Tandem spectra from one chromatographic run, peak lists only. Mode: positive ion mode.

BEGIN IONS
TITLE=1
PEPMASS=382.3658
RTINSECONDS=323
57.070 1
102.133 1
103.129 1
214.217 1
256.267 8
282.316 3
298.296 3
324.350 1
336.374 3
338.343 6
340.356 2
341.362 24
365.328 1
382.371 100
END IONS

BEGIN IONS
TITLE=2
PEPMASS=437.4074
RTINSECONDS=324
88.112 10
149.026 26
168.142 14
217.057 22
256.965 7
261.043 31
261.054 13
271.979 7
312.364 57
316.282 8
377.130 100
377.172 12
392.287 11
419.388 13
END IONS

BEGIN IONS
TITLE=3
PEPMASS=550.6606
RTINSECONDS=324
59.063 13
272.296 6
312.365 100
313.364 11
313.375 15
532.517 5
533.371 20
533.484 7
END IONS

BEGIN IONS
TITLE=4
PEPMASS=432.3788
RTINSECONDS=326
88.115 3
89.057 8
119.084 16
135.081 6
154.118 5
163.109 6
193.093 4
414.373 6
415.216 31
415.248 21
415.273 7
415.326 4
415.353 3
432.384 100
END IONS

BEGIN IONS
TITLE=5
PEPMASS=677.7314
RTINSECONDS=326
184.072 88
312.359 100
399.425 4
677.739 8
END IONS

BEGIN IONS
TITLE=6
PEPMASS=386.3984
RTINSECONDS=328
280.291 2
280.307 12
282.315 19
298.306 15
326.343 9
326.357 4
368.356 40
368.389 2
368.399 2
369.135 4
369.356 4
386.398 100
END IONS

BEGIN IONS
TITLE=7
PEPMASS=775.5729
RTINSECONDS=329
184.073 14
312.359 5
312.377 2
326.371 3
355.076 2
355.091 4
429.102 6
575.500 4
576.508 2
590.512 3
726.523 2
741.207 2
758.541 2
775.568 100
END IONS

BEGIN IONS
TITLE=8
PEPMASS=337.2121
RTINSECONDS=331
59.063 100
279.093 5
337.212 68
END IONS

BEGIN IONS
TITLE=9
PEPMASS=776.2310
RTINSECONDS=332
267.001 9
281.055 10
297.077 7
341.025 8
355.070 38
371.103 34
429.089 23
445.125 9
503.105 14
591.531 15
593.454 24
717.440 23
741.199 14
776.240 100
END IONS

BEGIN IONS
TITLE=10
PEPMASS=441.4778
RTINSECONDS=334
88.114 100
354.373 27
441.477 76
END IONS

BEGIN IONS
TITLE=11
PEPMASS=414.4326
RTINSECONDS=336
59.063 28
60.065 8
88.113 6
271.151 7
301.141 7
302.148 13
354.374 68
355.377 100
356.383 7
396.415 6
414.430 100
END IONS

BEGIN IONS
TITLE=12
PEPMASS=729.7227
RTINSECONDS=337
184.072 7
264.269 17
265.272 13
376.355 50
531.532 10
548.540 6
549.542 32
567.554 5
711.596 100
729.722 21
END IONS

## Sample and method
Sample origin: Mus musculus
Study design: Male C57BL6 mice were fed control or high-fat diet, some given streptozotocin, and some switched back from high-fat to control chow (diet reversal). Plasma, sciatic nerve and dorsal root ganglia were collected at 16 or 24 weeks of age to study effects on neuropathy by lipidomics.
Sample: material: dorsal root ganglia; strain: C57BL/6; time: 24 weeks of age; treatment: high-fat diet
Dataset: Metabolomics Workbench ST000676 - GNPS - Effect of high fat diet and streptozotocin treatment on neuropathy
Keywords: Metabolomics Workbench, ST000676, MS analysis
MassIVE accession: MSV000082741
